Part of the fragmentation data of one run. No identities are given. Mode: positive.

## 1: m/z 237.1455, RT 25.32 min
{"mz_array": [103.0586, 105.0337, 105.0709, 106.0692, 110.0939, 111.0813, 111.9909, 115.0537, 116.9770, 117.0642, 118.0680, 118.9234, 119.0911, 120.0485, 120.9746, 121.0648, 121.1006, 123.0791, 123.1278, 127.0358, 129.0642, 133.1018, 140.0468, 144.0837, 145.0841, 146.0777, 167.0503, 168.0801],
 "intensity_array": [455, 181, 343, 211, 274, 219, 154, 160, 515, 349, 200, 212, 272, 264, 193, 415, 255, 999, 140, 147, 256, 173, 252, 149, 383, 137, 160, 160]}

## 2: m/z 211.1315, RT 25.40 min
{"mz_array": [100.9289, 101.0374, 102.0326, 103.0525, 105.0807, 106.0541, 109.0637, 110.0941, 111.9696, 114.0363, 115.0563, 119.0257, 119.0823, 120.9486, 121.0598, 122.0576, 122.0910, 123.0558, 129.0714, 130.0379, 139.0544, 141.0740, 142.0404, 156.0675, 182.0947, 186.1248, 192.8762, 194.1078],
 "intensity_array": [496, 306, 159, 371, 175, 465, 999, 231, 307, 257, 542, 181, 603, 688, 182, 318, 306, 166, 508, 220, 490, 226, 173, 165, 280, 211, 235, 206]}

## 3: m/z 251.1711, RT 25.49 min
{"mz_array": [100.9355, 103.0466, 105.0710, 109.0264, 109.0704, 109.1047, 110.9060, 111.0409, 111.0777, 116.9913, 119.0837, 120.9520, 123.0138, 123.0774, 124.1200, 128.0599, 129.0086, 129.0709, 131.0844, 131.9271, 133.0052, 134.8956, 148.9060, 150.0661, 151.0050, 151.9037, 159.9625, 174.0837],
 "intensity_array": [548, 231, 999, 431, 227, 240, 277, 627, 601, 701, 579, 261, 454, 671, 266, 399, 280, 806, 420, 315, 340, 480, 363, 289, 300, 227, 321, 389]}

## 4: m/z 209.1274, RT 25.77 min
{"mz_array": [102.9978, 105.0301, 105.0618, 105.0976, 108.9967, 109.0766, 112.0816, 115.0412, 115.1182, 116.1472, 116.9960, 117.0724, 119.0878, 120.9465, 122.1069, 123.0774, 123.1129, 128.0438, 129.0435, 131.0804, 134.0985, 137.1107, 137.9690, 144.0730, 144.1437, 154.8991, 177.1359, 177.1780],
 "intensity_array": [660, 787, 957, 469, 138, 491, 141, 999, 127, 140, 323, 480, 423, 182, 203, 454, 122, 139, 245, 385, 261, 129, 300, 637, 133, 265, 645, 203]}

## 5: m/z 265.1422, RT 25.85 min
{"mz_array": [102.0546, 105.0721, 109.0574, 109.9819, 117.0689, 117.9605, 118.9212, 119.0883, 123.0814, 126.0494, 127.0513, 128.0623, 130.8895, 133.0632, 133.1025, 136.0843, 142.0779, 145.0912, 149.0974, 150.0840, 151.0461, 152.0593, 153.0652, 153.1172, 167.0736, 169.0770, 181.0714, 201.0952],
 "intensity_array": [187, 349, 205, 194, 166, 198, 335, 383, 743, 190, 512, 173, 196, 162, 225, 376, 227, 257, 309, 245, 291, 999, 934, 184, 251, 165, 650, 275]}

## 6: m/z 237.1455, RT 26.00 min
{"mz_array": [102.0383, 102.9941, 105.0296, 105.0693, 107.0896, 109.0489, 114.9838, 118.0721, 118.9228, 118.9760, 119.0864, 121.0843, 123.0757, 123.1426, 125.9445, 128.0627, 129.0604, 132.0840, 133.0638, 133.0979, 138.0308, 144.0830, 145.0977, 152.0407, 160.0772, 161.0909, 164.0541, 165.0467],
 "intensity_array": [105, 138, 146, 824, 390, 138, 200, 128, 135, 101, 443, 212, 999, 99, 109, 103, 116, 177, 186, 186, 123, 96, 93, 111, 123, 132, 386, 251]}

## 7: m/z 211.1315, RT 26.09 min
{"mz_array": [102.9949, 103.0491, 104.9558, 105.0706, 107.0832, 109.0709, 110.9613, 111.0502, 115.0513, 116.0648, 117.0573, 117.1057, 119.0849, 120.9529, 122.0649, 130.0250, 131.0478, 131.0767, 131.9249, 131.9567, 140.0668, 140.1019, 141.0626, 146.9939, 151.1097, 181.0602, 196.1135, 208.9647],
 "intensity_array": [109, 242, 380, 520, 586, 153, 135, 301, 422, 225, 502, 147, 999, 227, 170, 194, 399, 627, 232, 110, 143, 199, 507, 209, 336, 362, 115, 138]}

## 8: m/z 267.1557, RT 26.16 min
{"mz_array": [105.0686, 106.0792, 107.0466, 107.0850, 109.0666, 109.9129, 111.0420, 111.0815, 113.9389, 115.9632, 116.9968, 119.0855, 120.9472, 121.0996, 128.9380, 129.0739, 134.0896, 134.8914, 134.9895, 137.0856, 138.9369, 142.0759, 144.0715, 148.1156, 152.8963, 163.1086, 185.0582, 195.0427],
 "intensity_array": [999, 109, 132, 321, 212, 223, 183, 251, 106, 122, 162, 452, 150, 175, 107, 217, 122, 312, 266, 148, 139, 119, 119, 151, 224, 144, 107, 129]}

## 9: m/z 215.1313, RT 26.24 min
{"mz_array": [101.0132, 101.9435, 105.0717, 107.0841, 108.0543, 110.9756, 111.0403, 115.0467, 115.0884, 116.9892, 118.0634, 119.9632, 121.9549, 123.0791, 124.9387, 126.0554, 140.9069, 141.0884, 144.0815, 145.0587, 145.0879, 160.1076, 172.0334, 172.1102, 173.0306, 174.1285, 179.8060, 197.0572],
 "intensity_array": [368, 587, 899, 648, 530, 343, 437, 999, 198, 480, 929, 183, 516, 812, 234, 226, 269, 192, 582, 464, 228, 263, 352, 471, 410, 389, 512, 379]}

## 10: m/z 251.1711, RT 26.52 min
{"mz_array": [102.9948, 103.0434, 104.9263, 107.0797, 109.0633, 110.0663, 111.0480, 116.0598, 116.9966, 119.0832, 121.0971, 123.0543, 123.0789, 128.9640, 129.0622, 133.9022, 134.0685, 135.0763, 142.0833, 146.0169, 147.0958, 150.0876, 152.9033, 152.9312, 153.0446, 159.0833, 161.0852, 209.0951],
 "intensity_array": [999, 413, 335, 351, 440, 293, 472, 620, 682, 455, 676, 290, 361, 399, 344, 393, 433, 556, 318, 307, 343, 400, 348, 408, 385, 391, 345, 319]}

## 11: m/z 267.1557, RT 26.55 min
{"mz_array": [105.0719, 107.0566, 107.0850, 109.0262, 110.0664, 112.9472, 116.9883, 117.0679, 118.9147, 121.0990, 123.0495, 123.0830, 128.0565, 131.1119, 132.0488, 132.0923, 134.0922, 136.9257, 140.9884, 142.0693, 143.0824, 151.0738, 151.8539, 154.0784, 158.9667, 175.0234, 179.0669, 240.1412],
 "intensity_array": [999, 169, 811, 212, 163, 226, 178, 447, 168, 378, 236, 477, 330, 176, 197, 227, 309, 231, 262, 321, 222, 178, 175, 215, 170, 248, 328, 183]}

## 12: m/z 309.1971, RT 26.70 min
{"mz_array": [107.0105, 109.0805, 110.0641, 112.9056, 113.9670, 118.0759, 119.0195, 119.0909, 121.0923, 122.0590, 122.9752, 123.0752, 126.1066, 131.0932, 135.0779, 145.1026, 147.0373, 147.0793, 147.0991, 149.9026, 152.8923, 152.9944, 161.0969, 161.1239, 164.0983, 173.1366, 174.1060, 236.0421],
 "intensity_array": [688, 682, 600, 402, 367, 567, 360, 609, 720, 486, 465, 976, 540, 427, 999, 725, 475, 450, 375, 359, 490, 691, 415, 386, 500, 389, 425, 450]}

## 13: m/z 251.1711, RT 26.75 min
{"mz_array": [103.0575, 104.9586, 105.0724, 107.0901, 109.0608, 109.1018, 110.1071, 111.0821, 114.9937, 115.0548, 116.9887, 117.0691, 119.0808, 123.0896, 128.0607, 130.9838, 131.0824, 131.9269, 133.0024, 134.8846, 135.0062, 152.8974, 158.0925, 159.1279, 178.0737, 188.0648, 208.1139, 214.8518],
 "intensity_array": [832, 285, 666, 370, 646, 283, 289, 386, 430, 535, 695, 588, 293, 480, 411, 248, 472, 315, 273, 649, 603, 999, 257, 469, 335, 252, 277, 240]}

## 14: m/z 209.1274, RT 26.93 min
{"mz_array": [105.0313, 105.0678, 106.0610, 106.0807, 108.9962, 109.0654, 111.0413, 114.9450, 114.9708, 115.0560, 116.0543, 118.9098, 119.0879, 120.9536, 123.0774, 124.9641, 127.0482, 132.0769, 134.8869, 135.0064, 135.0449, 146.8917, 148.0713, 154.0626, 164.9673, 173.9671, 181.0800, 194.0917],
 "intensity_array": [938, 999, 168, 194, 391, 190, 195, 571, 167, 229, 249, 171, 656, 414, 172, 325, 312, 461, 219, 360, 794, 215, 309, 279, 290, 162, 258, 240]}

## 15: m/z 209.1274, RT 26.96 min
{"mz_array": [102.0176, 103.0041, 104.9928, 105.0334, 105.0685, 106.0386, 106.0757, 108.0764, 108.9637, 110.0464, 115.0603, 116.9896, 118.9205, 121.0641, 121.0927, 122.0756, 122.9199, 128.9244, 129.0578, 133.9067, 135.0773, 141.0627, 141.1037, 151.0548, 152.0645, 163.0679, 179.0901, 185.8972],
 "intensity_array": [157, 328, 148, 444, 999, 227, 540, 181, 159, 166, 261, 293, 269, 254, 491, 254, 155, 335, 227, 177, 503, 272, 136, 172, 508, 173, 241, 157]}

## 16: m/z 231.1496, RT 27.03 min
{"mz_array": [100.9290, 104.0508, 105.0566, 107.0766, 107.9262, 109.0619, 109.9919, 110.9819, 111.0407, 111.0773, 115.0492, 116.0514, 117.0629, 118.0627, 120.0799, 123.0940, 129.0643, 130.0653, 131.0638, 134.0981, 141.0738, 142.0712, 146.9560, 159.0817, 160.1075, 187.1111, 189.0994, 201.1041],
 "intensity_array": [440, 177, 145, 164, 157, 212, 154, 332, 161, 329, 292, 139, 476, 218, 190, 192, 183, 243, 192, 151, 225, 149, 999, 187, 141, 192, 144, 149]}

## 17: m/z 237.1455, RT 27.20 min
{"mz_array": [105.0672, 106.0265, 107.0843, 109.0678, 111.0764, 118.9193, 119.0827, 120.0975, 122.0952, 123.0783, 129.0676, 130.9899, 132.0741, 133.0581, 133.0937, 137.0195, 138.1152, 138.9657, 141.0598, 143.0845, 145.0941, 147.0730, 149.1123, 155.0819, 158.1096, 164.0412, 176.0430, 180.0787],
 "intensity_array": [999, 293, 337, 263, 151, 257, 181, 235, 176, 959, 187, 146, 159, 212, 213, 159, 227, 154, 237, 137, 488, 310, 268, 300, 241, 176, 218, 229]}

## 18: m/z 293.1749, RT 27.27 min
{"mz_array": [101.0536, 105.0739, 106.0746, 107.0886, 108.0448, 111.0424, 113.0672, 116.0631, 121.0986, 122.0775, 123.0518, 123.0870, 123.9505, 130.0712, 135.0994, 136.9282, 137.0901, 140.9610, 143.0732, 144.0849, 144.9129, 152.0720, 154.1299, 157.0983, 172.0742, 177.1194, 180.1722, 232.9428],
 "intensity_array": [320, 443, 655, 463, 552, 555, 450, 419, 535, 999, 436, 462, 356, 326, 399, 720, 414, 360, 416, 556, 362, 365, 495, 363, 370, 595, 435, 384]}

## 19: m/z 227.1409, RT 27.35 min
{"mz_array": [100.9516, 105.0684, 107.0731, 108.9853, 109.0687, 110.0672, 117.0632, 119.0122, 119.0332, 120.9500, 122.0990, 122.9455, 128.0574, 130.0646, 131.9334, 134.8884, 140.0976, 141.0719, 144.0442, 144.9610, 145.0979, 148.1133, 151.0470, 155.0308, 155.0653, 158.0904, 172.9452, 197.0371],
 "intensity_array": [639, 508, 162, 571, 137, 128, 207, 270, 235, 119, 135, 192, 185, 166, 126, 243, 107, 146, 131, 999, 148, 141, 150, 196, 178, 183, 155, 122]}

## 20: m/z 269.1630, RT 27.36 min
{"mz_array": [100.9313, 105.0674, 106.0744, 107.0861, 111.0424, 111.0713, 113.0608, 114.9464, 115.0790, 119.0866, 120.0858, 121.0666, 121.0978, 123.0861, 125.0637, 131.0847, 132.9571, 134.9039, 135.0831, 136.0839, 137.0585, 154.0544, 158.9798, 159.9760, 163.1096, 164.1141, 169.0877, 186.9721],
 "intensity_array": [999, 924, 197, 786, 711, 191, 230, 319, 295, 457, 206, 251, 359, 178, 222, 183, 284, 277, 288, 218, 271, 166, 224, 217, 267, 443, 191, 638]}

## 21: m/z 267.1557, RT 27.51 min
{"mz_array": [103.0556, 104.9905, 105.0688, 107.0880, 107.9573, 109.0997, 109.9737, 110.9468, 111.0843, 114.0627, 116.9772, 119.0796, 120.9451, 123.0817, 125.0511, 128.0613, 131.0976, 133.0919, 138.0851, 145.1000, 147.0750, 152.8990, 155.0228, 156.0626, 157.1029, 158.9713, 191.0906, 210.1023],
 "intensity_array": [243, 241, 999, 477, 182, 462, 200, 182, 274, 207, 278, 330, 351, 330, 289, 355, 201, 305, 224, 453, 239, 759, 259, 178, 370, 197, 224, 174]}

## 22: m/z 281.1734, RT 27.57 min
{"mz_array": [105.0705, 107.0792, 113.8659, 116.9196, 116.9902, 119.0822, 121.0282, 123.0794, 128.9365, 129.0650, 131.0769, 132.9207, 133.0983, 134.9847, 135.0819, 135.1090, 135.9722, 137.0940, 145.0956, 146.0367, 149.1022, 152.9046, 159.1095, 160.9622, 162.0112, 174.0253, 178.1355, 190.0885],
 "intensity_array": [971, 394, 270, 415, 433, 999, 272, 448, 385, 302, 359, 245, 616, 231, 737, 415, 465, 311, 273, 216, 208, 466, 460, 208, 344, 332, 244, 317]}

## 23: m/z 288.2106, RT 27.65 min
{"mz_array": [105.0267, 107.0833, 109.0624, 109.0964, 110.1069, 111.0796, 111.9183, 111.9872, 114.9508, 118.9406, 121.0609, 121.0956, 123.0339, 124.0775, 125.0647, 127.0720, 133.0979, 134.8901, 136.0827, 137.1327, 139.0877, 140.9205, 144.9158, 147.9748, 159.1157, 171.1033, 177.0950, 185.1112],
 "intensity_array": [264, 999, 449, 740, 267, 357, 260, 271, 317, 292, 473, 589, 321, 258, 374, 292, 324, 317, 408, 374, 605, 289, 337, 316, 388, 420, 350, 406]}

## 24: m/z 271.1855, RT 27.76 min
{"mz_array": [100.9285, 100.9598, 105.0714, 107.0834, 109.0651, 111.0424, 120.0764, 120.9518, 121.0644, 121.0993, 122.1012, 122.9439, 123.0820, 123.1138, 128.9432, 129.0646, 131.0837, 132.9003, 133.1028, 134.8917, 138.9593, 139.9157, 155.0687, 158.9736, 172.9534, 172.9748, 186.9744, 188.9701],
 "intensity_array": [453, 321, 580, 630, 908, 999, 334, 369, 514, 424, 255, 424, 465, 291, 525, 276, 406, 277, 517, 313, 258, 285, 231, 324, 475, 290, 313, 325]}

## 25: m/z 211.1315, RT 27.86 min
{"mz_array": [104.0624, 104.9527, 104.9893, 105.0632, 106.0777, 109.0643, 109.1034, 117.0480, 118.0640, 119.0842, 120.9701, 122.8797, 122.9025, 123.0816, 124.9574, 131.9298, 133.9009, 141.0505, 143.0674, 144.0513, 145.1401, 150.8847, 157.0771, 166.0849, 166.1383, 167.0496, 186.0659, 197.1236],
 "intensity_array": [391, 542, 376, 627, 576, 294, 385, 468, 932, 269, 647, 489, 243, 937, 408, 999, 470, 467, 252, 250, 239, 569, 242, 443, 299, 289, 418, 329]}

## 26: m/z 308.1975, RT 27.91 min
{"mz_array": [101.0117, 107.0465, 107.0830, 109.0686, 111.0770, 116.9901, 119.0865, 121.0827, 123.0813, 123.1130, 124.0068, 125.0582, 127.0479, 129.8831, 130.9200, 146.9863, 149.0173, 158.0680, 159.1066, 165.0926, 170.0774, 172.9319, 179.9965, 181.0864, 187.1019, 188.0263, 196.1360, 197.1319],
 "intensity_array": [257, 291, 439, 999, 325, 495, 360, 595, 786, 472, 318, 359, 307, 335, 347, 447, 355, 221, 259, 229, 261, 282, 521, 277, 245, 260, 817, 452]}

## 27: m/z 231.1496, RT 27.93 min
{"mz_array": [100.9324, 104.0588, 105.0697, 107.0747, 109.0996, 110.1123, 110.9835, 111.0430, 112.0743, 115.0531, 116.9769, 117.0653, 118.0584, 131.0803, 132.0758, 132.9248, 133.0730, 143.0712, 144.9661, 145.0287, 145.0836, 146.0892, 146.9586, 148.9565, 149.0096, 160.1065, 173.0786, 185.0837],
 "intensity_array": [188, 169, 413, 146, 135, 139, 223, 149, 155, 269, 128, 284, 195, 177, 139, 137, 178, 357, 181, 164, 266, 176, 999, 151, 173, 315, 129, 185]}

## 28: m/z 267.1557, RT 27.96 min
{"mz_array": [105.0721, 107.0433, 108.0530, 109.0620, 109.0920, 111.0436, 111.0858, 112.0410, 116.0553, 118.0740, 119.0180, 119.0867, 120.9589, 121.0557, 121.0962, 123.0374, 123.0781, 123.1134, 135.0044, 137.9668, 139.0255, 146.0125, 152.8992, 158.9732, 170.1118, 190.8503, 226.1162, 259.2353],
 "intensity_array": [589, 254, 185, 202, 233, 233, 456, 281, 190, 489, 140, 248, 167, 393, 385, 214, 999, 168, 153, 181, 191, 308, 198, 364, 141, 145, 231, 225]}

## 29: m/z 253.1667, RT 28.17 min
{"mz_array": [105.0671, 107.0461, 107.0817, 109.0623, 109.1040, 111.0761, 113.0483, 116.9955, 117.0664, 119.0883, 120.0918, 121.0623, 122.0689, 123.0880, 128.0682, 130.0775, 132.0773, 133.0981, 139.0764, 144.0969, 144.9602, 147.0398, 147.0773, 151.8591, 172.9527, 173.0122, 225.1583, 226.1298],
 "intensity_array": [369, 82, 130, 147, 68, 67, 104, 182, 88, 148, 136, 173, 85, 259, 64, 149, 72, 66, 111, 142, 999, 161, 82, 78, 724, 107, 94, 86]}

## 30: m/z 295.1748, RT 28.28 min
{"mz_array": [105.0749, 107.0453, 107.0761, 108.0875, 109.0642, 109.0961, 111.0403, 115.0446, 119.0455, 119.0832, 121.0986, 123.0818, 128.0553, 130.0712, 131.9769, 133.0919, 135.0792, 143.0883, 144.0910, 150.9417, 151.1086, 160.9345, 161.9752, 180.9805, 182.1052, 183.1212, 187.1075, 187.1442],
 "intensity_array": [409, 430, 655, 274, 470, 265, 253, 397, 297, 999, 922, 553, 491, 323, 657, 232, 254, 443, 235, 300, 644, 230, 249, 241, 254, 288, 666, 290]}

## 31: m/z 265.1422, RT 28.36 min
{"mz_array": [100.0781, 102.9394, 105.0161, 105.0685, 106.0728, 107.0980, 116.9927, 117.0542, 118.9168, 119.0813, 120.9880, 122.0800, 123.0814, 129.0729, 131.0848, 132.0793, 133.0339, 133.0732, 145.0932, 147.8956, 151.0565, 152.0601, 153.0719, 155.0883, 171.1143, 181.0551, 213.1029, 230.9820],
 "intensity_array": [121, 190, 116, 527, 209, 112, 129, 149, 154, 183, 113, 129, 212, 139, 117, 111, 108, 229, 136, 221, 167, 264, 999, 135, 312, 182, 125, 117]}

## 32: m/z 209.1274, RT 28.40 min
{"mz_array": [101.0098, 102.9993, 103.0530, 104.0668, 105.0323, 105.0673, 107.0847, 107.9851, 111.0729, 116.9953, 117.0151, 117.0624, 118.9182, 120.9134, 120.9646, 120.9948, 121.8906, 122.0583, 122.0931, 123.0824, 124.0658, 124.9708, 125.9558, 125.9833, 127.0222, 134.8879, 139.0509, 139.0722],
 "intensity_array": [367, 344, 605, 397, 217, 999, 214, 251, 305, 345, 293, 488, 492, 306, 503, 291, 216, 398, 487, 353, 372, 302, 284, 258, 252, 298, 545, 385]}

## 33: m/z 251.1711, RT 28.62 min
{"mz_array": [103.0570, 105.0758, 109.0617, 109.1052, 110.0599, 116.9965, 119.0102, 120.0866, 120.9529, 123.0832, 128.0593, 128.1078, 129.0709, 131.8522, 132.9078, 134.8910, 135.0738, 137.0564, 141.0608, 143.0890, 144.0785, 144.1327, 146.0747, 148.0791, 150.0539, 151.1326, 161.0937, 181.0806],
 "intensity_array": [323, 303, 429, 631, 345, 424, 372, 411, 358, 804, 999, 222, 602, 332, 254, 319, 250, 270, 214, 258, 797, 239, 220, 571, 219, 659, 221, 367]}

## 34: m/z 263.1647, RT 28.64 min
{"mz_array": [100.0811, 100.9265, 105.0665, 107.0764, 108.0840, 115.0036, 116.9361, 117.0648, 118.9174, 121.0582, 123.0831, 130.0677, 130.9207, 131.0875, 133.0970, 134.8909, 143.0718, 144.0611, 146.0930, 149.9512, 152.0619, 152.8924, 153.0695, 162.0694, 181.0706, 189.0597, 189.0906, 201.0898],
 "intensity_array": [132, 293, 375, 204, 144, 152, 139, 218, 181, 250, 138, 132, 285, 161, 148, 180, 230, 152, 285, 155, 984, 182, 999, 167, 243, 275, 145, 183]}

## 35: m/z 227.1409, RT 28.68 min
{"mz_array": [100.9484, 102.9868, 103.0564, 105.0650, 107.0779, 108.9788, 109.0659, 109.0994, 113.0654, 116.0532, 117.0620, 118.0642, 119.0833, 121.0684, 121.1008, 122.9377, 122.9775, 123.0825, 129.9293, 131.8985, 134.8941, 141.0635, 144.9581, 160.0863, 169.0821, 172.9486, 184.0811, 214.1075],
 "intensity_array": [494, 154, 192, 379, 700, 320, 153, 175, 195, 355, 369, 539, 563, 355, 286, 140, 178, 391, 157, 132, 307, 178, 999, 168, 177, 170, 164, 157]}

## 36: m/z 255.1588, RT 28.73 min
{"mz_array": [108.9828, 119.0869, 120.9527, 123.0774, 133.0942, 135.0848, 137.0958, 144.9599, 146.9532, 171.9664, 172.9545, 174.9547],
 "intensity_array": [42, 47, 51, 56, 47, 52, 41, 999, 90, 41, 839, 174]}

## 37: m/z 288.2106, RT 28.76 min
{"mz_array": [100.9248, 100.9495, 105.0682, 107.0824, 109.0629, 109.0984, 111.0773, 120.9515, 123.1114, 128.9415, 132.0919, 134.8910, 141.0624, 144.9130, 144.9547, 147.1135, 149.1302, 150.1325, 151.1138, 152.8982, 154.1118, 158.9698, 161.0768, 164.1138, 175.1454, 178.1319, 179.1043, 214.8533],
 "intensity_array": [388, 396, 474, 999, 946, 443, 403, 374, 744, 586, 803, 362, 370, 789, 367, 530, 445, 478, 421, 413, 422, 676, 339, 340, 379, 963, 406, 368]}

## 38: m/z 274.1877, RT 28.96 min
{"mz_array": [100.9287, 101.0519, 105.0338, 106.0603, 108.0521, 108.0857, 109.0600, 111.0403, 116.0736, 121.1040, 123.0766, 123.1103, 125.0653, 128.0416, 128.9397, 129.0713, 135.0954, 136.9299, 137.0950, 139.0737, 140.9520, 144.9593, 149.9138, 150.1026, 165.0953, 172.9519, 174.9517, 218.1849],
 "intensity_array": [324, 190, 485, 240, 190, 312, 394, 361, 370, 380, 248, 340, 520, 190, 185, 186, 305, 310, 264, 347, 254, 442, 230, 213, 306, 999, 274, 193]}

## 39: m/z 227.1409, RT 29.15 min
{"mz_array": [100.9446, 102.9725, 103.0527, 104.0518, 104.0748, 105.0730, 105.9596, 106.0701, 107.0958, 108.9847, 109.0693, 109.0946, 115.0579, 116.0626, 117.0629, 119.0842, 120.0890, 121.0994, 123.0812, 126.9214, 128.0261, 133.0913, 133.9001, 134.8951, 144.9623, 145.0397, 147.0791, 155.0637],
 "intensity_array": [487, 186, 307, 285, 155, 335, 157, 264, 185, 999, 289, 283, 129, 190, 129, 256, 151, 520, 504, 177, 139, 157, 134, 202, 589, 133, 160, 178]}

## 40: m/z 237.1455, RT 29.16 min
{"mz_array": [100.9298, 102.9941, 104.0580, 104.9306, 105.0304, 105.0683, 106.0671, 107.0789, 117.0681, 119.0802, 120.0457, 121.0982, 121.1193, 122.9750, 123.0811, 131.0112, 133.1033, 135.0828, 136.9000, 139.0511, 141.0708, 149.1068, 152.0670, 153.1035, 155.0534, 162.0972, 163.1105, 187.9342],
 "intensity_array": [190, 445, 113, 272, 165, 237, 261, 220, 220, 167, 190, 158, 122, 211, 999, 131, 120, 296, 144, 188, 283, 163, 231, 205, 203, 124, 252, 249]}

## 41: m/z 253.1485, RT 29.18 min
{"mz_array": [100.9308, 105.0322, 105.0640, 106.0625, 107.0823, 108.9873, 109.0635, 109.0983, 111.0459, 114.9898, 117.0743, 118.0809, 118.9136, 119.0416, 119.0846, 120.0874, 122.0678, 123.0824, 123.1050, 129.0751, 131.0855, 138.9602, 141.0679, 144.9618, 148.9076, 153.0629, 172.9548, 193.0818],
 "intensity_array": [74, 166, 231, 145, 142, 166, 295, 136, 118, 99, 98, 120, 153, 103, 160, 158, 122, 110, 86, 220, 99, 85, 95, 993, 132, 86, 999, 104]}

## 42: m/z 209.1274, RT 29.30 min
{"mz_array": [102.0454, 105.0705, 106.0710, 108.0742, 110.9766, 112.0769, 115.0538, 117.0764, 117.9965, 120.9554, 120.9787, 121.0980, 122.0514, 123.0751, 129.0667, 132.9089, 134.8884, 136.0571, 139.0578, 150.0946, 150.9971, 151.0593, 152.0531, 157.0958, 166.0492, 167.0580, 171.1182, 181.0914],
 "intensity_array": [220, 999, 163, 510, 370, 366, 470, 142, 170, 233, 187, 299, 417, 278, 193, 417, 305, 366, 329, 345, 177, 180, 141, 240, 248, 339, 201, 175]}

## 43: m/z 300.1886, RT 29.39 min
{"mz_array": [101.0582, 102.0966, 105.0669, 105.0883, 107.0828, 109.0598, 109.0986, 112.9599, 113.0614, 116.9830, 117.0714, 119.0749, 123.0797, 126.1078, 129.0655, 129.0942, 131.0844, 137.1012, 139.0741, 141.0766, 143.0750, 151.1100, 152.8998, 156.9294, 177.1226, 186.0660, 189.1216, 244.0750],
 "intensity_array": [426, 361, 469, 284, 541, 276, 518, 257, 498, 299, 253, 477, 759, 303, 370, 308, 439, 327, 999, 292, 337, 367, 266, 281, 545, 255, 260, 257]}

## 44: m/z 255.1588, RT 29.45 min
{"mz_array": [105.0703, 108.9843, 109.0624, 111.0761, 120.9531, 123.0843, 144.9609, 146.9561, 172.9555, 173.9550, 174.9543],
 "intensity_array": [135, 228, 59, 51, 70, 69, 821, 166, 999, 116, 196]}

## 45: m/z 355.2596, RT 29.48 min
{"mz_array": [101.0575, 105.0673, 106.0692, 107.0862, 109.1024, 117.0569, 121.0995, 123.0813, 128.9403, 131.0818, 133.0994, 135.1140, 136.1078, 140.1433, 145.0961, 147.0858, 148.1163, 157.0951, 159.1092, 172.9530, 183.1227, 205.1189, 210.0774, 215.1111, 227.1877, 237.0923, 301.2260, 329.9136],
 "intensity_array": [594, 827, 534, 620, 576, 364, 801, 787, 422, 624, 768, 414, 463, 521, 511, 457, 365, 432, 623, 999, 484, 436, 461, 396, 809, 445, 470, 570]}

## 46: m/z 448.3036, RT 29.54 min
{"mz_array": [105.0720, 107.0863, 109.0996, 111.0773, 119.0825, 120.0898, 123.0707, 125.1264, 133.0961, 135.1131, 143.0866, 148.1156, 149.1194, 155.0864, 157.0996, 185.9009, 187.1473, 197.1304, 199.1329, 207.1337, 209.1379, 211.1400, 213.1627, 223.1415, 227.1609, 237.1571, 255.1384, 297.0178],
 "intensity_array": [733, 399, 964, 462, 669, 481, 783, 422, 533, 587, 475, 669, 453, 486, 901, 433, 467, 454, 628, 424, 664, 420, 999, 572, 871, 397, 397, 457]}

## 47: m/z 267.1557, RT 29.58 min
{"mz_array": [100.9321, 100.9912, 104.9477, 105.0705, 107.0822, 109.0634, 109.1000, 111.0811, 115.0517, 117.0715, 117.9943, 119.0810, 120.9735, 121.1014, 122.1059, 123.0841, 123.1077, 130.9228, 131.0178, 133.0688, 133.1092, 139.1036, 143.0648, 145.0988, 150.9618, 156.0837, 183.0989, 186.9684],
 "intensity_array": [152, 159, 215, 999, 228, 266, 179, 178, 183, 340, 160, 414, 157, 219, 163, 491, 456, 146, 141, 157, 157, 141, 152, 388, 175, 183, 328, 337]}

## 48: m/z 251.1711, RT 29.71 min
{"mz_array": [102.9662, 106.0765, 109.0618, 109.1013, 115.0525, 116.0616, 116.9660, 116.9972, 118.9135, 118.9399, 119.0842, 120.0859, 121.0999, 122.0595, 124.0551, 131.0907, 134.8937, 137.0736, 147.0816, 147.1177, 148.1114, 149.0582, 149.0772, 161.0868, 178.0517, 178.0974, 194.1058, 196.0655],
 "intensity_array": [372, 284, 563, 324, 492, 686, 247, 254, 286, 505, 999, 486, 652, 627, 539, 262, 443, 314, 441, 472, 230, 439, 291, 453, 562, 263, 277, 307]}

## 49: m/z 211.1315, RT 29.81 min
{"mz_array": [100.9303, 105.0715, 107.0809, 109.0594, 113.9187, 113.9660, 116.9967, 117.0727, 119.9790, 120.0096, 120.9438, 121.0683, 123.0391, 123.0764, 127.0494, 129.0722, 131.0387, 131.9233, 132.0771, 132.9115, 134.8937, 140.0504, 145.0564, 147.1112, 156.0776, 157.0797, 174.2228, 190.8947],
 "intensity_array": [999, 370, 185, 241, 277, 294, 452, 180, 379, 188, 478, 406, 319, 290, 440, 507, 235, 279, 357, 578, 553, 386, 332, 344, 521, 439, 270, 273]}

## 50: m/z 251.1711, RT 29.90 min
{"mz_array": [104.0216, 105.0716, 107.0842, 109.0615, 109.0968, 109.9824, 114.9676, 116.0531, 116.9944, 117.0711, 118.9323, 119.0514, 119.0879, 120.0861, 121.1018, 122.0870, 123.0826, 124.0151, 128.0615, 128.9245, 129.0681, 131.0885, 133.0999, 150.0545, 152.9035, 157.0820, 161.0555, 180.0530],
 "intensity_array": [237, 999, 431, 664, 321, 251, 263, 318, 553, 341, 359, 274, 352, 241, 647, 271, 426, 305, 340, 278, 337, 543, 330, 244, 495, 319, 244, 306]}

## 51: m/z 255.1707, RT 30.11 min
{"mz_array": [105.0694, 107.0867, 108.9857, 109.0692, 116.9968, 120.9536, 121.1017, 123.0810, 144.9605, 145.9631, 146.9578, 171.9718, 172.9551, 173.9556, 174.9557],
 "intensity_array": [70, 61, 131, 46, 50, 40, 55, 44, 816, 73, 147, 51, 999, 50, 135]}

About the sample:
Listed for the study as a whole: rat, mouse
Acquired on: 6530 QTOF/MS
Preparation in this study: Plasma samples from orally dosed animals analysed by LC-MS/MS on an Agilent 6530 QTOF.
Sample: material: plasma; time: 4 h
Project: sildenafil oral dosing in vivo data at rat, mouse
